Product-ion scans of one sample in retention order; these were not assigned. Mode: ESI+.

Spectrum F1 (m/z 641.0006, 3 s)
strong (>30%): 582.007 602.017
medium (5-30%): 99.995 191.960 194.120 270.975 311.169 312.937 328.919 353.988 371.964 455.987 475.988 496.194 531.362 539.999 567.217 572.681 597.956 602.105 603.037 618.964

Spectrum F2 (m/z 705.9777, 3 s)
strong (>30%): 602.019 644.010 705.979
medium (5-30%): 83.060 297.066 302.857 377.934 483.859 494.938 518.011 538.019 543.497 557.346 564.281 565.405 582.023 582.168 583.013 622.018 645.020 685.982 690.008

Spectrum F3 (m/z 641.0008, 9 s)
strong (>30%): 562.010 602.021
medium (5-30%): 125.024 302.830 308.991 331.954 368.960 434.483 454.225 455.986 477.992 494.482 510.867 517.998 534.855 538.006 568.871 603.020 616.977 619.958 622.054 641.007

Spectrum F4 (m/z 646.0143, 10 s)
strong (>30%): 644.009
medium (5-30%): 222.005 259.856 357.396 363.940 377.378 402.904 410.727 422.299 426.025 433.286 442.443 445.232 456.890 473.052 513.747 522.890 525.950 541.756 547.933 603.139 646.014

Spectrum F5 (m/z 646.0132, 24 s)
strong (>30%): 644.009
medium (5-30%): 221.999 395.039 397.245 411.171 451.332 481.491 554.683 565.708 644.076 646.017
weak (<5%): 331.216 385.907 386.939 390.978 400.430 428.977 462.115 496.026 550.374 602.012 643.005

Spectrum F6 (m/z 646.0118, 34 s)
strong (>30%): 644.010
medium (5-30%): 115.041 172.097 296.919 318.929 321.904 323.225 364.972 393.983 418.903 457.822 463.219 464.212 468.807 471.333 490.002 494.880 497.568 568.781 601.442 622.021 646.011

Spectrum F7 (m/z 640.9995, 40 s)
strong (>30%): 602.019
medium (5-30%): 109.069 120.984 125.988 248.976 290.930 297.995 342.175 380.882 402.250 413.880 418.870 429.471 444.427 448.540 467.920 494.792 528.908 538.014 603.030 604.023 637.969

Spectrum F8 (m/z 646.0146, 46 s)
strong (>30%): 644.007
medium (5-30%): 170.081 186.113 197.009 273.008 275.207 277.143 280.040 296.925 313.910 316.070 332.959 369.793 415.390 426.049 449.522 496.363 498.931 502.958 516.622 592.876 634.999

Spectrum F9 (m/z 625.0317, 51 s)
strong (>30%): 622.028
medium (5-30%): 540.005 558.016 623.030
weak (<5%): 393.969 477.988

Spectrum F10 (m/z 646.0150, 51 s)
strong (>30%): 644.012
medium (5-30%): 119.991 189.049 302.878 320.390 359.098 360.829 364.900 382.816 404.938 411.380 418.887 461.406 471.717 488.945 517.133 533.799 549.106 557.388 622.035 629.071 643.877

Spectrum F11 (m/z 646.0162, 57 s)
strong (>30%): 644.008
medium (5-30%): 216.913 256.824 293.135 310.976 380.866 408.318 424.304 432.377 455.990 467.387 469.815 480.467 480.985 481.029 487.557 528.749 536.135 542.705 603.042 622.035 646.008

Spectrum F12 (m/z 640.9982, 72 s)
strong (>30%): 602.017
medium (5-30%): 99.997 128.983 189.960 371.968 398.864 412.119 415.447 420.809 455.983 471.941 475.996 501.982 513.860 518.970 562.014 582.022 603.021 604.017 622.030 628.727 640.990

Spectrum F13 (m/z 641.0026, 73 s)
strong (>30%): 602.018
medium (5-30%): 172.099 232.989 280.000 290.974 308.936 391.969 393.975 398.749 464.054 467.387 475.958 486.798 494.982 510.288 517.987 520.343 540.012 582.014 603.024 606.224 619.966

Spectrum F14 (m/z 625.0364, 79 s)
strong (>30%): 622.028 623.030
medium (5-30%): 477.989 540.004
weak (<5%): 541.008 558.015

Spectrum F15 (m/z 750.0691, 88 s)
strong (>30%): 129.053
medium (5-30%): 124.032 128.917 261.092 289.054 294.962 481.827 492.137 519.991 540.011 564.352 596.673 602.028 622.019 676.264 689.910 691.925 705.979 706.986 711.920 729.927 747.984

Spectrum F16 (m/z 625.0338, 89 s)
strong (>30%): 622.028 623.031
medium (5-30%): 477.989 540.005 558.015
weak (<5%): 393.970 475.993 541.007

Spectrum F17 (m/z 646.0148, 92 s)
strong (>30%): 644.011
medium (5-30%): 201.163 239.054 295.198 313.196 325.162 385.818 393.971 414.917 428.755 442.067 459.265 462.975 475.364 507.830 509.924 512.820 524.911 535.601 537.434 549.973 644.503

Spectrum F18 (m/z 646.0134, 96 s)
strong (>30%): 644.009
medium (5-30%): 164.012 274.949 286.898 422.933 444.872 458.971 486.969 499.730 505.798 513.878 525.038 535.486 541.974 552.092 572.476 579.978 583.028 590.922 603.030 622.032 627.930

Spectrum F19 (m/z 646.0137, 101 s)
strong (>30%): 644.009
medium (5-30%): 168.937 170.058 228.970 292.988 302.934 316.013 386.024 390.219 413.969 430.931 440.459 467.413 483.185 508.919 509.273 521.309 544.462 561.093 562.002 564.758 625.958

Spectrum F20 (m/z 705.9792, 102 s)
strong (>30%): 602.018 644.006 705.980
medium (5-30%): 288.926 329.937 494.982 547.379 549.139 560.947 582.023 588.819 604.063 611.995 622.040 630.533 638.405 639.787 645.025 657.981 666.877 685.980 690.007

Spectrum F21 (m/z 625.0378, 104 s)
strong (>30%): 622.028 623.030
medium (5-30%): 477.989 540.005
weak (<5%): 393.970

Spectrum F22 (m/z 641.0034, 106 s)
strong (>30%): 582.018 602.020 603.027 622.027
medium (5-30%): 189.971 250.973 297.978 302.882 405.334 450.884 457.974 458.451 469.349 477.988 503.114 539.921 541.013 545.734 546.817 562.012 583.052 637.963

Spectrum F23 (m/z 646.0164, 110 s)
strong (>30%): 644.006
medium (5-30%): 211.154 228.976 314.951 331.217 335.205 353.200 365.090 389.854 426.485 431.484 458.375 472.789 480.785 487.188 507.772 539.196 560.142 571.012 603.867 614.757 622.043

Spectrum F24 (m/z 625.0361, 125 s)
strong (>30%): 622.028 623.030
medium (5-30%): 477.989 540.005 558.014
weak (<5%): 475.991 541.006

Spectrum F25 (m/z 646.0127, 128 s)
strong (>30%): 644.008
medium (5-30%): 172.916 270.095 304.888 413.759 453.116 482.552 485.434 497.812 501.817 506.903 525.868 532.770 540.914 544.021 548.496 550.785 563.837 572.719 599.941 611.651 644.336

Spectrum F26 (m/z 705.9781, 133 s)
strong (>30%): 602.019 644.010 705.980
medium (5-30%): 211.142 393.967 431.187 436.994 440.004 449.948 475.845 487.056 497.990 518.015 519.976 529.938 538.024 604.928 609.985 622.028 622.079 658.958 703.969

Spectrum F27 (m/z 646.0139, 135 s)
strong (>30%): 644.009
medium (5-30%): 84.043 197.065 202.044 272.965 288.919 321.237 328.191 329.182 334.248 336.826 383.867 387.898 422.990 452.541 467.146 469.814 481.051 495.951 534.396 557.210 625.277

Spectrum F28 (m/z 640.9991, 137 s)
strong (>30%): 602.026
medium (5-30%): 223.911 258.972 351.957 371.209 371.925 443.858 455.988 477.982 494.239 500.989 512.369 513.932 518.007 520.003 536.950 540.010 556.628 582.008 603.029 622.027 640.990

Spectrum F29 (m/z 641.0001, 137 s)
strong (>30%): 582.013 602.022
medium (5-30%): 192.026 248.914 284.057 329.963 330.005 332.941 339.000 361.362 366.729 446.988 448.444 454.777 459.947 482.779 538.112 539.996 562.007 562.856 603.033 637.973

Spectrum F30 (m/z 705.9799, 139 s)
strong (>30%): 602.017 644.006 705.985
medium (5-30%): 110.022 256.887 310.997 319.064 368.987 423.931 494.027 497.795 510.059 541.026 582.011 589.758 599.099 602.979 613.009 644.983 666.282 688.015 696.914

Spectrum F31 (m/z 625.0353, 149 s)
strong (>30%): 622.029 623.031
medium (5-30%): 477.988 540.005
weak (<5%): 393.972 558.016

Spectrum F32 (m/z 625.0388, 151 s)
strong (>30%): 622.028 623.030
medium (5-30%): 477.987 540.005
weak (<5%): 393.969 558.015

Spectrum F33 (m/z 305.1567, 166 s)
strong (>30%): 305.155
medium (5-30%): 84.083 114.922 127.973 130.086 139.945 144.101 161.036 162.040 164.971 173.097 177.075 193.077 203.119 219.981 223.088 238.975 239.088 241.091 248.171 277.100 287.957

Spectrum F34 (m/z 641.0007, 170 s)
strong (>30%): 602.021
medium (5-30%): 132.990 158.086 289.944 310.994 375.126 406.969 436.134 466.515 478.851 502.018 508.946 517.146 517.993 538.004 539.999 542.043 582.010 583.002 603.025 637.945 638.973

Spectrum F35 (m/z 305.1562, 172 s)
strong (>30%): 305.156
medium (5-30%): 105.068 108.083 145.043 154.015 158.932 163.026 169.017 172.990 205.054 215.017 215.986 231.967 232.024 234.164 240.144 247.182 248.860 252.999 289.193 290.859 303.188

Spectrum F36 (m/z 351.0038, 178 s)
strong (>30%): 349.182
medium (5-30%): 84.958 97.993 121.063 135.043 148.085 149.985 155.105 161.007 166.081 177.143 179.078 191.049 215.008 227.067 229.922 229.973 241.118 248.908 272.900 303.186 330.923

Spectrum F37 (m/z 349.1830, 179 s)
strong (>30%): 349.182
medium (5-30%): 100.975 105.003 110.072 115.000 116.069 125.057 136.045 143.055 157.079 157.135 160.956 165.022 170.094 175.075 183.015 198.130 203.087 232.934 240.967 269.913 285.950

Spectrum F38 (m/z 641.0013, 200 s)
strong (>30%): 602.023
medium (5-30%): 127.042 130.085 184.096 287.910 287.997 371.899 393.967 436.530 449.088 483.688 492.266 500.571 562.009 562.083 564.943 583.052 603.023 604.029 618.248 622.025 637.957

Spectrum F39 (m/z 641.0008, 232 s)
strong (>30%): 602.024
medium (5-30%): 84.083 180.101 275.134 279.039 379.157 393.269 396.038 458.975 477.504 477.993 485.851 486.158 518.002 518.146 519.981 542.002 562.010 582.034 603.021 619.967 622.034

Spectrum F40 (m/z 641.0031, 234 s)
strong (>30%): 602.023 603.018
medium (5-30%): 84.046 271.050 277.921 300.068 302.975 314.725 350.027 374.122 415.974 447.215 480.075 501.514 508.489 518.001 521.042 538.004 540.003 541.998 553.032 622.025

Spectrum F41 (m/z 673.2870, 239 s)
strong (>30%): 343.161 344.173 469.255 673.289
medium (5-30%): 87.044 171.110 172.097 177.032 180.106 196.906 282.855 287.121 305.177 339.210 345.177 346.178 360.712 540.009 548.208 549.206 587.520 622.036

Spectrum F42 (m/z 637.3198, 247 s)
strong (>30%): 343.165 344.171 345.179 637.321
medium (5-30%): 172.097 214.120 254.059 293.074 346.184 425.517 433.014 445.342 469.254 470.265 476.418 512.238 515.750 528.132 540.000 545.126 602.025 622.022

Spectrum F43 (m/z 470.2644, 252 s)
strong (>30%): 345.179 470.264
medium (5-30%): 95.077 97.994 122.109 147.124 166.085 172.120 233.040 267.215 285.155 301.157 302.958 331.213 344.173 346.180 351.245 356.788 368.014 373.069 394.805 450.138

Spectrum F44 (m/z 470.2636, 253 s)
strong (>30%): 345.180 470.264
medium (5-30%): 166.087 180.102 271.139 272.146 285.156 301.150 344.173 346.182

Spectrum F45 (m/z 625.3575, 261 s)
strong (>30%): 622.029 623.031
medium (5-30%): 468.249 477.989 540.005 558.014

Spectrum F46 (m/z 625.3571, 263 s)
strong (>30%): 622.028 623.031
medium (5-30%): 477.988 540.005
weak (<5%): 393.971 541.007 558.016

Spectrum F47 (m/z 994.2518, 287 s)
strong (>30%): 373.234 374.239 644.005
medium (5-30%): 143.005 193.052 232.094 373.289 425.234 429.187 504.261 609.583 622.028 630.463 645.012 646.002 706.335 750.017 794.757 810.036 851.394 855.093 902.319

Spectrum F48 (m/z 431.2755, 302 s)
strong (>30%): 431.272
medium (5-30%): 112.992 117.069 119.086 122.102 135.117 135.973 139.072 146.105 159.122 171.114 175.038 186.143 187.128 341.106 341.980 367.087 384.226 387.851 411.246 412.257 429.263

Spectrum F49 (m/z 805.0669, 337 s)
strong (>30%): 357.278 413.265 415.280 449.256
medium (5-30%): 161.133 221.153 339.267 355.261 358.282 414.268 416.284 431.246 432.252 450.261 787.515
weak (<5%): 788.521

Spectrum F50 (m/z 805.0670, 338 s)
strong (>30%): 357.278 413.265 415.280 449.257
medium (5-30%): 161.136 221.153 358.281 414.268 416.284 431.248 433.287 450.262 788.509
weak (<5%): 149.131 175.148 359.283 787.515

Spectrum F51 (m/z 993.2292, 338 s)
strong (>30%): 357.278 415.280
medium (5-30%): 195.135 247.173 275.207 339.271 355.260 357.235 358.280 359.284 413.267 414.272 416.284 417.282 433.278 449.254 450.260 637.372 786.578 807.564 852.513
weak (<5%): 215.183

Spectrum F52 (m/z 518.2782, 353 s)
strong (>30%): 413.234 431.245 432.250 449.257 467.270
medium (5-30%): 125.030 125.059 265.220 273.091 291.120 308.021 395.230 413.933 414.238 429.229 447.244 450.259 463.234 465.253 466.247 468.280 495.260

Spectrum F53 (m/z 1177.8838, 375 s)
strong (>30%): 357.279
medium (5-30%): 339.268 358.281 375.289 376.290 785.588 786.596

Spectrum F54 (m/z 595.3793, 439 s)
strong (>30%): 595.379
medium (5-30%): 149.025 232.100 273.195 283.166 295.150 358.138 375.207 376.094 388.788 418.004 421.087 444.734 450.028 453.332 455.032 500.339 505.159 525.248 555.119 565.222 569.275

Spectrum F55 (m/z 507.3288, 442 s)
strong (>30%): 507.329
medium (5-30%): 160.036 171.063 184.112 189.073 199.098 246.817 345.042 375.223 413.236 449.221 487.825
weak (<5%): 125.030 188.069 203.179 284.010 289.927 325.826 346.787 375.747 380.172 431.250

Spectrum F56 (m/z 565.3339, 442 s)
strong (>30%): 565.333
medium (5-30%): 157.010 158.974 162.009 165.088 172.097 186.950 240.946 282.280 297.035 301.130 302.872 329.995 332.140 369.785 397.276 431.406 431.687 449.251 507.325 523.195 563.361

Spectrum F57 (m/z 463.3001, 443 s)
strong (>30%): 463.301
medium (5-30%): 81.071 98.991 149.094 150.115 155.004 163.125 173.134 178.020 194.938 208.082 217.162 261.047 267.065 270.867 273.238 294.990 301.068 309.947 337.754 345.160 359.252

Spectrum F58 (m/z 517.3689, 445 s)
strong (>30%): 517.370
medium (5-30%): 82.951 116.071 120.083 161.140 168.003 173.102 185.095 196.039 202.995 236.938 256.763 291.232 296.909 303.935 315.972 319.032 330.902 341.230 368.991 431.245 477.256

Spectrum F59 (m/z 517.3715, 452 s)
strong (>30%): 517.370
medium (5-30%): 149.139 157.906 171.073 188.033 196.103 223.138 226.040 252.113 256.868 268.842 312.054 315.110 333.939 341.091 343.850 352.013 359.920 361.101 421.042 442.841 506.514

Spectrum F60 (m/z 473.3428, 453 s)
strong (>30%): 473.344
medium (5-30%): 105.068 129.073 132.987 145.105 147.080 151.088 165.091 183.034 187.987 191.891 254.101 296.162 355.408 357.217 369.296 373.221 387.198 392.816 411.341 425.677 470.315

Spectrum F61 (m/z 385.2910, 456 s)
strong (>30%): 385.291
medium (5-30%): 93.069 96.083 109.102 133.065 135.006 141.020 161.158 164.073 169.015 170.865 171.011 228.068 232.061 256.986 273.146 293.033 318.106 324.328 324.374 332.096 383.338

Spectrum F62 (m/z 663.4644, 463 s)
strong (>30%): 663.464
medium (5-30%): 111.040 140.072 172.102 211.137 219.029 231.009 234.944 270.982 271.051 309.205 335.063 359.203 386.767 395.279 402.055 464.080 475.841 481.165 481.801 495.721 551.327

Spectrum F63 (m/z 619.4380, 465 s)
strong (>30%): 477.988 540.005 558.014
medium (5-30%): 125.991 287.946 289.945 291.940 331.952 351.958 352.949 353.953 371.963 393.970 411.984 413.977 415.973 455.986 457.982 475.993 478.984 541.007 619.437

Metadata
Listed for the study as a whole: Homo sapiens, Rattus norvegicus
Mass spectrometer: maXis
Preparation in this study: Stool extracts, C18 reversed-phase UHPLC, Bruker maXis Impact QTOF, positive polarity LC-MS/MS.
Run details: material: stool; method: C18 RP-UHPLC, positive mode, Bruker maXis Impact
Study: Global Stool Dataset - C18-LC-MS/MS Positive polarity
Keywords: Stool
